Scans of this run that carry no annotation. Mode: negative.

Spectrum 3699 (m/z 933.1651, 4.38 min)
299.1400:999 566.1746:472 468.1922:375 228.0587:210 622.1138:210 873.1364:210 300.1421:157 468.2226:157 495.0829:157 568.1690:157 606.0931:157 632.9976:157 637.2258:157 664.1496:157 704.0579:157 775.1413:157 258.0699:105 301.1361:105

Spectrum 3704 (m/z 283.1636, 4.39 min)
130.0879:999 89.0240:22

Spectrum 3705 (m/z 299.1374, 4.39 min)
130.0863:999

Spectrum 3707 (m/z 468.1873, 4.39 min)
130.0879:999 299.1375:149 89.0240:35 131.0915:15

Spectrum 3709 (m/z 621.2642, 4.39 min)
283.1638:999 130.0863:327 299.1351:324 284.1649:31 228.0693:17

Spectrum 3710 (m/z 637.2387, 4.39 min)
299.1375:999 130.0863:379 283.1614:47 300.1348:18

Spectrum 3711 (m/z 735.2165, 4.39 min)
299.1351:999 130.0879:203 228.0672:43 300.1518:35 468.1770:35

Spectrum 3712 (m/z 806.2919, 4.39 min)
299.1351:999 130.0879:96 468.1830:88 637.2399:49 300.1396:27

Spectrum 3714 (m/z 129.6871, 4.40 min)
45.0003:999 82.0672:999 66.0355:333 84.0855:333

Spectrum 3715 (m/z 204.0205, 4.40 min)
130.0861:999 116.0531:111 117.0513:55 143.0650:55

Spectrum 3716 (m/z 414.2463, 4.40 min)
414.2509:999 130.0845:582 283.1444:109 283.1610:109 243.0335:54 281.1265:54

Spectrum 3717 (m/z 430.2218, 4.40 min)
430.2200:999 130.0861:294 414.2366:70 164.0645:28 59.0140:14 89.0239:14 147.0402:14 164.0717:14 283.1468:14 297.1161:14 414.2137:14 415.2296:14

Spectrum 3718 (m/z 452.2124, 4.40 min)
130.0893:999 283.1610:713 430.2200:136 131.0897:38 284.1667:38

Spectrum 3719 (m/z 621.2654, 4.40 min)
283.1633:999 130.0845:248 299.1395:104 284.1620:31

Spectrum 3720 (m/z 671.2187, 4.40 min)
283.1610:999 299.1371:907 130.0861:683 333.1196:624 164.0717:267 284.1620:47 300.1416:47 165.0632:16 201.0855:16 228.0562:16 282.2821:16 289.1628:16 332.0715:16

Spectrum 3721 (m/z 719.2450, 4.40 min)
283.1610:999 299.1346:509 212.0936:141 130.0861:124 333.1273:122 452.2159:108 164.0699:44 228.0604:29 284.1549:29 381.1338:29 381.1558:29 550.1796:29 282.2750:15 282.2915:15 284.1644:15 300.1465:15 334.1256:15 550.1960:15

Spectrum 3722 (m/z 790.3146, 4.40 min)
283.1633:999 299.1371:415 452.2189:164 621.2579:113 130.0877:74 284.1644:36 284.1786:36 300.1392:18 333.1273:18 468.2005:18 637.2424:18

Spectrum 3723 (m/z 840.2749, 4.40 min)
299.1346:999 333.1196:684 283.1657:609 452.2100:112 621.2825:90 502.1669:67 130.0845:45 284.1620:45 452.2279:45 468.1792:45 671.2213:45 164.0645:22 298.1973:22 300.1245:22 301.1356:22 317.1435:22 332.0689:22 334.1179:22

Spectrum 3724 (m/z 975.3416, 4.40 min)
299.1443:999 637.2424:851 806.2937:282 468.1914:277 638.2396:69 130.0861:55 333.1196:55 637.1714:40 300.1367:27 333.1401:27 334.1231:27 469.1891:27 502.1669:27 502.1920:27 671.2104:27 762.2296:27 807.3035:27 283.1515:14

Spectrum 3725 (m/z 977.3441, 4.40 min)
299.1322:999 637.2354:412 468.1792:351 639.2339:306 301.1356:169 808.2659:129 638.2396:97 806.2777:97 808.2899:97 470.1850:78 300.1392:59 542.1081:59 130.0829:39 469.1861:39 471.0354:39 640.2432:39 807.2875:39 917.2881:39

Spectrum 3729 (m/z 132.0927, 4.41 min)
130.0893:999 130.0797:250

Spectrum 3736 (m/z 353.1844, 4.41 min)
130.0861:999 131.0897:361 132.0906:297 59.0162:218 89.0239:121 119.0390:101 100.0388:100 164.0771:95 121.0419:85 61.0191:79 102.0458:64 101.0236:48 101.0391:48 103.0304:48 142.0500:48 147.0419:48 71.0154:32 83.0144:32

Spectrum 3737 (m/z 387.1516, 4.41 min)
88.0402:999 218.1069:652 146.0859:395 130.0893:105 71.0154:60 132.0971:30 153.9887:30 59.0173:20 100.0416:20 129.0576:20 164.0753:20 165.0722:20 166.0757:20 172.1253:20 187.1142:20 200.0865:20 219.1103:20 41.9954:10

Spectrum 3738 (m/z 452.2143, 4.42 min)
130.0877:999 283.1681:539 146.0808:125 218.1069:121 88.0442:37 131.0881:18 146.0400:18

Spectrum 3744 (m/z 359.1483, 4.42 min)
130.0877:999 119.0359:73 100.0388:71 101.0250:45 59.0129:38 89.0265:30 359.1445:25 142.0550:16 71.0142:13

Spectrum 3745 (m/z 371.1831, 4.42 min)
88.0389:999 218.1027:883 146.0807:389 130.0861:126 71.0166:101 240.0831:101 138.0195:76 182.0724:50 203.0750:50 359.1419:50 59.0162:25 71.0473:25 105.9750:25 129.0576:25 166.0087:25 201.0855:25 202.0910:25 203.0850:25

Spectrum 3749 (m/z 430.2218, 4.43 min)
430.2229:999 130.0893:295 310.0964:37 88.0389:18 187.0335:18 188.0398:18 297.1015:18 299.0884:18 299.1054:18 307.0727:18 373.1603:18

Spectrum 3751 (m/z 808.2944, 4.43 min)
299.1443:999 301.1380:496 300.1415:248 130.0829:186 470.2093:186 283.1680:124 300.1586:124 372.1404:124 410.0746:124 430.2112:124 430.2404:124 639.2374:124 146.0400:62 218.1006:62 301.0527:62 317.1485:62 372.1241:62 372.1594:62

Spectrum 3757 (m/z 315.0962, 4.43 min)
146.0451:999 102.0572:305 74.0271:110 58.0283:51 43.0196:47 130.0861:44 84.0469:27 59.0119:20 100.0430:20 173.0150:20 41.0051:13 71.0118:13 88.0415:13 92.9278:13 146.0876:13

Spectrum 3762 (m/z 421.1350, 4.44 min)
218.1048:999 88.0415:697 146.0774:258 217.0601:193 307.0851:193 408.1334:193 130.0829:129 187.0354:129 199.0443:129 219.1103:129 247.0631:129 59.0119:64 89.0424:64 145.0246:64 147.0453:64 164.0663:64

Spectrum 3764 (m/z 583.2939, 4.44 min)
414.2451:999 218.1048:656 430.2287:247 88.0429:150 146.0807:135 415.2610:81 71.0177:54 130.0845:54 415.2410:54 146.0451:27 188.0514:27 283.1656:27 412.9478:27 431.2231:27 452.1711:27 539.2655:27

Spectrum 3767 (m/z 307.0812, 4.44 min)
85.0080:999 71.0153:799 145.0347:799 187.0391:799 115.0230:599 157.0322:599 217.0497:599 42.9984:400 217.0559:400 43.0168:200 73.0282:200 101.0193:200 130.0876:200 154.0566:200 307.0775:200

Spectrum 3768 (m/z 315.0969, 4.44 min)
146.0484:999 102.0543:373 74.0234:95 58.0315:70 130.0844:49 43.0196:41 84.0430:25 71.0142:17 100.0415:17 255.2352:17

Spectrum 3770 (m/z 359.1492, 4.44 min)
130.0876:999 359.1444:225 146.0807:180 146.0416:135 190.0432:135 59.0118:90 88.0376:90 120.0098:90 214.0399:90 218.1130:90 85.0404:45 89.0199:45 218.0860:45 297.1135:45

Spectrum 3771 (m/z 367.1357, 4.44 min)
146.0450:999 102.0557:185 74.0270:39 58.0315:38 187.0353:35 115.0215:30 277.0746:29 43.0205:29 71.0165:24 113.0245:11 157.0340:11 169.0312:11

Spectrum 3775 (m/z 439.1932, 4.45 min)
218.1026:999 88.0415:547 146.0807:124 71.0118:22 219.0998:13

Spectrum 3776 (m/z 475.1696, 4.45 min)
218.1005:999 88.0415:391 146.0807:107 130.0908:25 71.0118:17 206.0210:17 219.0998:17 219.1123:17

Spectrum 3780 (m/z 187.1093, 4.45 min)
74.0246:999 89.0252:749 43.0205:500 42.9993:250

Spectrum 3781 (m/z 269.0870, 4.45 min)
89.0225:999 59.0162:60 43.0187:40 71.0142:40 131.0848:30 130.0876:20 41.0042:10 100.0359:10 131.0992:10

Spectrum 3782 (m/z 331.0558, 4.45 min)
146.0450:999 102.0585:235 89.0278:211 74.0234:87 84.0481:65 58.0337:44 71.0153:44 43.0187:22 88.0415:22 127.0208:22 128.0364:22 219.1102:22

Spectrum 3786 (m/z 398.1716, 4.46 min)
88.0402:999 218.0984:922 164.0753:849 147.0469:292 146.0790:210 130.0876:137 59.0162:59 71.0165:59 131.0880:59 100.0429:40 101.0249:40 103.0546:40 119.0313:40 142.0516:40 71.0461:20 83.0131:20 89.0212:20 116.0712:20

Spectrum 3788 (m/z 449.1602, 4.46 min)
247.0630:999 348.1181:690 217.0538:376 218.1067:345 145.0296:319 146.0450:270 146.0790:256 142.0483:173 187.0449:173 449.1611:173 88.0389:139 85.0080:104 154.0496:104 228.0667:104 246.0768:104 288.0860:104 59.0129:69 83.0156:69

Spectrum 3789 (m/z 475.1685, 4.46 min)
218.1047:999 88.0415:488 146.0841:98 130.0860:24 219.1040:24 247.0542:24 247.0719:24 348.1076:24 71.0106:16 145.0330:16 348.1260:16

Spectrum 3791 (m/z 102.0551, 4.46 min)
61.9910:999

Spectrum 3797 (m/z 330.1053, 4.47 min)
89.0225:999 130.0860:478 88.0415:129 71.0165:111 146.0500:62 113.0259:46 218.1025:46 59.0194:31 84.0455:31 85.0067:31 101.0235:31 102.0486:31 102.0599:31 115.0275:31 119.0312:31 146.0551:31 146.0857:31 58.0261:15

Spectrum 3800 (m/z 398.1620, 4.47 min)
218.1025:999 88.0388:693 146.0823:306 71.0141:49 130.0924:49 131.0911:49 147.0877:33 150.0558:33 296.0873:33 313.1024:33 218.1274:32 59.0140:16 71.0485:16 146.0416:16 219.0976:16 237.0877:16 252.1019:16 296.0945:16

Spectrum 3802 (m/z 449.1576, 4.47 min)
348.1075:999 247.0629:986 218.1066:502 449.1549:468 217.0517:343 145.0279:310 142.0516:286 228.0687:270 187.0371:166 83.0156:146 85.0105:80 88.0428:80 318.0998:80 330.0973:80 154.0513:64 246.0811:64 248.0622:64 288.0906:64

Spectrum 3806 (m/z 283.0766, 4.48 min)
61.9877:999 130.0876:725

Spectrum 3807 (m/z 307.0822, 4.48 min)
130.0876:999 85.0105:293 217.0558:293 145.0262:234 187.0410:234 61.9888:176 115.0184:176 157.0357:176 71.0141:117 85.0274:117 113.0199:117 127.0239:117 59.0118:59 101.0206:59 199.0382:59

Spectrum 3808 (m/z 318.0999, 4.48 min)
187.0352:999 157.0286:460 115.0230:368 217.0496:368 89.0251:184 100.0429:184 130.0876:184 146.0789:184 59.0129:92 71.0082:92 71.0496:92 83.0117:92 85.0041:92 88.0362:92 89.0331:92 90.0436:92 96.9693:92 116.9220:92

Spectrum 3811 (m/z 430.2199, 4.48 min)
430.2137:999 145.0296:249 144.0363:199 83.0156:149 169.0347:149 299.1076:149 84.0159:99 88.0375:99 100.0429:99 130.0828:99 142.0449:99 154.0461:99 164.0770:99 166.0447:99 186.0545:99 187.0410:99 187.1063:99 216.0550:99

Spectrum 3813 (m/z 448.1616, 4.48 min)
218.1025:999 348.1101:752 247.0629:584 246.0656:538 347.1093:449 142.0482:379 448.1638:265 88.0402:261 228.0644:196 154.0496:192 187.0448:191 145.0313:170 186.0449:164 217.0537:142 144.0363:105 227.0703:105 287.0922:105 83.0130:84

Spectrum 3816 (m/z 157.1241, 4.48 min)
59.0162:999 58.8382:12

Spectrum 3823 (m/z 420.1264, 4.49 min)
199.0363:999 218.1005:282 146.0467:163 125.0050:132 78.9568:100 88.0442:98 146.0824:63 152.9946:63 171.0044:47 102.0557:32 89.0411:16 155.0453:16 164.0627:16 235.0563:16 240.0852:16

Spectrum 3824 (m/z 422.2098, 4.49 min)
201.1272:999 199.0363:205 157.1326:119 87.0555:59 88.0376:59 124.9971:59 130.0892:59 152.9998:59 200.0426:59 59.0108:30 78.9556:30 108.8951:30 131.0767:30 167.0439:30 170.9952:30 200.0506:30 201.0834:30 202.1248:30

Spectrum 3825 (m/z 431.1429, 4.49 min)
201.1292:999 145.0330:599 296.0947:599 371.1650:599 59.0108:400 100.0387:400 142.0566:400 154.0461:400 166.0502:400 240.0699:400 312.0839:400 330.1000:400 83.0118:200 85.0054:200 88.0336:200 101.0221:200 126.0488:200 130.0844:200

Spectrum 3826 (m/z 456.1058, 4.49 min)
199.0403:999 88.0415:411 190.0529:411 218.0984:411 174.0515:247 218.0466:247 78.9631:165 359.1470:165 125.0003:82 130.0636:82 130.0796:82 130.0940:82 145.0296:82 146.0705:82 147.0912:82 152.9894:82 155.0506:82 174.0682:82

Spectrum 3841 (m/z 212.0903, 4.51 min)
130.0924:999 59.0161:100 124.0141:67 129.6920:33

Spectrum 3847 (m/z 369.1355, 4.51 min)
146.0450:999 148.0453:748 46.9967:289 119.0343:190 102.0543:124 59.0161:109 100.0443:91 89.0251:46 101.0277:46 147.0503:46 58.0294:18 74.0246:18 103.0575:18 130.0892:18 199.0323:18

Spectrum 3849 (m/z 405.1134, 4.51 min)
88.0402:999 218.1067:813 146.0433:578 146.0806:438 130.0876:91 240.0873:91 58.0304:46 59.0129:46 71.0094:46 74.0234:46 89.0371:46 90.0436:46 101.0546:46 102.0500:46 102.0599:46 148.0830:46 149.0455:46 219.1039:46

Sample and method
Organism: Homo sapiens
Acquired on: ABI Sciex 6600 TripleTOF
Strain: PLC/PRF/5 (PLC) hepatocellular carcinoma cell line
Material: Cultured cells
Genotype: wild type
Sample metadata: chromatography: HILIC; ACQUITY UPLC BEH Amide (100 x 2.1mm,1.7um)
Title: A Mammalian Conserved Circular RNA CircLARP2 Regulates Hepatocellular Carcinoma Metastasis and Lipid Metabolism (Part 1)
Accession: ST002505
